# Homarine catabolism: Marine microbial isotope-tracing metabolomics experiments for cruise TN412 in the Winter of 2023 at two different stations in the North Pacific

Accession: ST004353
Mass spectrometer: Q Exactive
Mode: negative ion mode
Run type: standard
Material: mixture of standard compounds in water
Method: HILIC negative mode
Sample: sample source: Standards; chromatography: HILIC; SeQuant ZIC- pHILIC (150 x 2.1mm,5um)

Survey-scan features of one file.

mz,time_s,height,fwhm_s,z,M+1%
207.953,866,6.3e4,22,-,-
75.993,867,4.4e5,123,-,-
107.035,868,1.2e5,4,-,-
81.045,869,5.7e4,10,-,-
124.051,869,4.9e4,43,-,-
61.004,873,5.3e4,19,-,-
61.001,876,2.4e5,8,-,-
61.027,878,6.9e4,16,-,-
106.040,884,5.0e5,6,-,-
109.040,884,1.5e5,9,-,-
92.024,884,6.3e4,18,-,-
214.080,885,1.2e5,50,-,-
141.001,888,7.6e4,19,-,-
251.921,888,5.4e4,29,-,-
61.027,889,5.7e4,18,-,-
250.922,892,5.5e4,7,-,-
264.413,893,5.4e4,26,-,-
356.870,895,5.4e4,7,-,-
61.001,896,1.5e5,7,-,-
347.882,897,5.5e4,18,-,-
166.952,898,5.5e4,25,-,-
264.911,898,5.1e4,45,-,-
312.897,903,5.1e4,7,-,-
105.045,903,5.0e4,10,-,-
61.017,908,2.0e5,7,-,-
61.027,908,6.3e4,38,-,-
211.912,908,5.3e4,13,-,-
61.017,909,4.6e5,10,-,-
212.236,909,4.8e4,17,-,-
171.138,910,4.9e4,31,-,-
61.004,911,6.2e4,30,-,-
268.899,912,5.4e4,16,-,-
137.940,914,1.3e5,18,-,-
98.955,915,2.0e5,17,-,-
136.939,917,3.4e5,18,-,-
194.930,917,1.3e5,19,-,-
252.921,917,9.0e4,17,-,-
210.908,917,6.9e4,17,-,-
216.897,917,4.9e4,8,-,-
61.001,918,2.5e5,11,-,-
103.998,920,2.6e5,42,-,-
214.080,920,1.4e5,84,-,-
152.917,920,9.1e4,19,-,-
138.937,920,6.4e4,12,-,-
118.941,920,4.9e4,12,-,-
111.055,920,4.9e4,13,-,-
83.024,923,2.7e5,7,-,-
109.040,923,1.8e5,4,-,-
91.029,923,1.4e5,4,-,-
68.013,923,1.3e5,5,-,-
92.024,923,9.9e4,6,-,-
132.056,923,8.4e4,12,-,-
82.029,923,7.3e4,6,-,-
123.055,923,4.8e4,31,-,-
61.004,925,4.8e4,16,-,-
211.912,926,6.4e4,20,-,-
78.958,927,1.3e5,12,-,-
166.974,927,1.1e5,13,-,-
337.906,927,4.8e4,64,-,-
61.017,929,3.8e5,13,-,-
156.000,931,5.6e4,8,-,-
326.875,931,5.5e4,8,-,-
91.021,934,1.4e5,6,-,-
129.018,936,4.6e5,4,-,-
107.035,936,1.5e5,5,-,-
92.024,936,5.0e4,10,-,-
88.987,939,1.6e5,14,-,-
61.115,940,1.5e5,26,-,-
128.967,940,8.8e4,14,-,-
148.112,940,4.8e4,28,-,-
61.027,941,6.6e4,27,-,-
76.990,942,4.9e5,88,-,-
111.008,943,4.2e5,10,-,-
61.002,944,2.2e5,7,-,-
91.021,944,1.8e5,101,-,-
141.001,944,8.3e4,19,-,-
61.017,949,3.3e5,7,-,-
348.382,949,4.8e4,4,-,-
61.027,951,7.1e4,5,-,-
61.006,951,6.5e4,8,-,-
61.036,952,6.4e4,27,-,-
156.000,953,5.5e4,5,-,-
212.989,954,5.3e4,12,-,-
124.051,954,4.9e4,24,-,-
191.019,957,4.3e5,14,1,7
319.886,962,5.8e4,14,-,-
141.001,962,9.4e4,47,-,-
166.952,963,5.9e4,7,-,-
143.107,964,1.2e5,30,-,-
61.027,964,6.4e4,26,-,-
106.040,965,4.9e5,6,-,-
61.002,965,2.7e5,6,-,-
264.911,965,5.6e4,49,-,-
238.870,976,6.1e4,16,-,-
347.882,976,5.3e4,11,-,-
240.871,977,6.7e4,16,-,-
237.871,979,5.3e4,16,-,-
101.023,984,5.4e5,23,-,-
234.872,984,5.1e4,17,-,-
255.923,986,4.8e4,84,-,-
61.018,987,5.7e4,5,-,-
261.913,987,5.1e4,42,-,-
311.897,987,4.9e4,73,2,62
106.040,989,3.2e5,7,-,-
107.035,989,9.5e4,7,-,-
117.928,993,1.2e5,9,-,-
198.956,994,4.9e4,19,-,-
132.056,995,6.7e4,9,-,-
61.017,999,3.1e5,18,-,-
129.018,1000,7.2e4,13,-,-
141.001,1001,8.5e4,31,-,-
61.027,1001,6.5e4,47,-,-
61.004,1001,5.3e4,16,-,-
75.993,1004,4.3e5,49,-,-
61.017,1005,1.8e5,6,-,-
161.092,1005,1.1e5,20,-,-
211.912,1005,5.7e4,8,-,-
319.886,1007,4.9e4,15,-,-
213.074,1008,1.6e5,8,-,-
131.082,1009,1.0e5,14,-,-
214.081,1009,9.9e4,6,-,-
76.990,1010,4.7e5,55,-,-
101.060,1010,1.3e5,52,-,-
71.013,1013,5.0e4,20,-,-
272.924,1017,5.0e4,84,-,-
106.040,1019,2.6e5,8,-,-
348.881,1019,4.9e4,13,-,-
171.138,1024,4.8e4,34,-,-
214.080,1025,1.3e5,50,-,-
312.397,1025,5.7e4,8,-,-
109.040,1026,1.8e5,8,-,-
123.055,1026,5.5e4,14,-,-
148.051,1026,5.2e4,10,-,-
106.040,1029,5.0e5,5,-,-
105.045,1029,7.3e4,12,-,-
61.017,1030,4.3e5,9,-,-
80.964,1030,4.3e5,210,-,-
211.912,1031,6.2e4,18,-,-
212.235,1031,5.1e4,11,-,-
61.017,1032,2.5e5,4,-,-
118.926,1035,6.2e4,70,-,-
214.080,1036,1.2e5,9,-,-
61.027,1037,7.5e4,35,-,-
348.881,1037,6.5e4,41,-,-
117.928,1040,1.8e5,82,-,-
156.000,1040,5.5e4,6,-,-
61.001,1041,3.6e5,6,-,-
107.035,1041,1.2e5,6,-,-
120.056,1041,5.1e4,16,-,-
114.933,1042,8.7e4,77,-,-
194.905,1043,8.9e4,81,-,-
310.898,1044,5.9e4,26,-,-
319.886,1044,4.9e4,37,-,-
99.925,1048,6.3e4,21,-,-
81.045,1048,6.0e4,6,-,-
82.029,1048,5.6e4,53,-,-
311.898,1050,5.3e4,9,-,-
141.001,1053,8.0e4,8,-,-
61.036,1054,5.9e4,22,-,-
61.027,1055,6.4e4,42,-,-
271.901,1055,5.2e4,69,-,-
312.398,1056,4.9e4,21,-,-
264.413,1057,6.6e4,12,-,-
348.382,1059,5.1e4,23,-,-
264.911,1061,6.7e4,14,-,-
61.001,1062,2.4e5,13,-,-
61.017,1062,2.3e5,8,-,-
61.005,1062,5.4e4,14,-,-
122.035,1064,7.6e4,6,-,-
107.043,1064,4.9e4,5,-,-
101.023,1068,5.0e5,13,-,-
264.911,1078,5.8e4,34,-,-
112.936,1081,4.7e5,16,-,-
65.013,1082,2.7e5,4,-,-
68.013,1082,2.7e5,7,-,-
92.024,1082,2.0e5,4,-,-
145.051,1082,1.8e5,8,-,-
84.008,1082,5.0e4,27,-,-
61.036,1085,7.1e4,46,-,-
61.002,1086,2.1e5,6,-,-
148.051,1086,1.7e5,6,-,-
107.024,1086,1.2e5,11,-,-
98.024,1088,9.5e4,51,-,-
241.923,1088,5.1e4,18,-,-
198.956,1088,5.1e4,32,-,-
91.029,1089,4.6e5,26,-,-
61.001,1089,3.5e5,41,-,-
65.013,1089,2.3e5,24,-,-
136.051,1089,1.9e5,7,-,-
120.056,1089,1.8e5,10,-,-
130.040,1089,1.6e5,7,-,-
150.066,1089,1.4e5,7,-,-
110.035,1089,1.3e5,18,-,-
111.055,1089,1.0e5,27,-,-
97.040,1089,9.3e4,26,-,-
141.001,1089,7.8e4,47,-,-
108.019,1089,7.6e4,19,-,-
121.040,1089,7.2e4,11,-,-
93.008,1089,6.9e4,30,-,-
189.078,1089,6.6e4,16,-,-
